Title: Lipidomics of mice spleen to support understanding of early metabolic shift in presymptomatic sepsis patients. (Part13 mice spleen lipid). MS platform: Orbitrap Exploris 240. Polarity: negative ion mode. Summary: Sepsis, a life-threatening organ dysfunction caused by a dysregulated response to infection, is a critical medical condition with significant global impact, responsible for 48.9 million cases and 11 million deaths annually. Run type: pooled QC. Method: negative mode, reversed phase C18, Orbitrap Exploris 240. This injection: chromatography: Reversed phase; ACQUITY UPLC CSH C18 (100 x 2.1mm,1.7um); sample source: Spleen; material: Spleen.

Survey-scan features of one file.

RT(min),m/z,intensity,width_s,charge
0.75,325.184,6.4e5,4,1
0.75,381.986,6.2e5,5,-
0.75,421.226,4.1e5,3,-
0.75,339.200,3.9e5,3,-
0.75,529.166,3.3e5,3,-
0.75,578.033,3.2e5,3,-
0.75,493.242,3.1e5,13,-
0.75,395.005,2.9e5,3,-
0.75,353.013,2.7e5,3,-
0.75,203.074,2.6e5,8,-
0.75,429.050,2.5e5,5,-
0.75,447.062,2.4e5,5,-
0.75,548.090,2.4e5,3,-
0.75,570.846,2.1e5,20,-
0.75,677.221,2.1e5,4,-
0.75,277.184,2.0e5,8,-
0.76,224.027,1.7e6,5,1
0.76,226.007,1.4e6,3,-
0.76,227.004,1.0e6,3,-
0.76,203.087,7.6e5,8,-
0.76,405.011,7.2e5,5,1
0.76,375.024,5.9e5,4,1
0.76,241.056,5.1e5,4,-
0.76,240.059,4.5e5,5,-
0.76,338.984,4.2e5,5,-
0.76,404.150,4.0e5,3,-
0.76,487.113,3.9e5,3,1
0.76,339.056,3.4e5,5,1
0.76,358.013,3.3e5,3,-
0.76,440.888,2.9e5,23,-
0.76,378.950,1.9e5,5,-
0.77,503.084,1.5e6,5,1
0.77,321.982,1.4e6,5,1
0.77,608.036,1.4e6,5,1
0.77,423.935,8.3e5,6,1
0.77,530.042,6.7e5,5,1
0.77,459.980,6.4e5,3,1
0.77,329.030,3.4e5,5,-
0.77,502.859,2.5e5,41,-
0.78,265.148,9.6e5,3,-
0.78,449.951,8.1e5,3,1
0.78,299.027,7.5e5,5,-
0.78,396.959,5.7e5,4,1
0.78,327.034,5.6e5,5,-
0.78,399.035,4.8e5,7,1
0.78,301.006,4.6e5,5,-
0.78,328.956,4.0e5,5,-
0.78,261.114,3.4e5,4,-
0.78,371.041,3.3e5,5,-
0.78,451.969,2.6e5,5,-
0.78,398.036,2.0e5,5,-
0.79,297.153,8.5e5,5,1
0.79,371.957,8.4e5,4,1
0.79,461.019,5.4e5,3,-
0.79,505.047,4.3e5,4,1
0.79,367.918,4.1e5,6,-
0.79,377.947,4.0e5,5,-
0.79,293.087,3.6e5,5,-
0.79,444.988,2.6e5,3,-
0.79,386.931,2.3e5,6,-
0.79,365.090,2.1e5,5,-
0.79,507.025,2.1e5,3,-
0.80,568.014,1.3e6,4,1
0.80,490.993,3.1e5,12,1
0.80,463.911,2.2e5,5,-
0.80,361.929,2.2e5,4,-
0.82,549.090,1.2e6,3,-
0.82,565.012,3.0e5,6,1
0.82,493.063,2.4e5,3,-
0.83,603.991,1.3e6,3,1
0.83,818.110,1.2e6,3,1
0.83,401.898,1.1e6,4,1
0.83,285.065,1.1e6,3,1
0.83,429.987,1.0e6,4,1
0.83,451.016,7.0e5,3,1
0.83,415.086,6.2e5,4,1
0.83,283.066,6.2e5,3,-
0.83,682.054,5.8e5,5,1
0.83,413.923,5.0e5,4,-
0.83,622.052,4.9e5,3,1
0.83,417.046,4.8e5,4,1
0.83,469.941,4.6e5,4,1
0.83,367.987,4.5e5,3,1
0.83,612.024,4.5e5,3,1
0.83,391.963,4.2e5,4,1
0.83,401.993,4.1e5,4,1
0.83,459.912,3.3e5,4,-
0.83,417.961,2.6e5,7,-
0.83,637.026,2.6e5,2,-
0.83,567.101,2.3e5,3,-
0.83,444.040,2.2e5,4,-
0.83,434.010,2.0e5,4,-
0.83,653.101,2.0e5,4,-
0.83,432.936,2.0e5,3,-
0.84,399.901,9.1e5,4,1
0.84,469.021,2.9e5,3,-
0.84,407.933,2.9e5,5,-
0.84,445.041,2.6e5,3,-
0.84,461.909,2.5e5,4,-
0.85,487.993,1.3e6,6,1
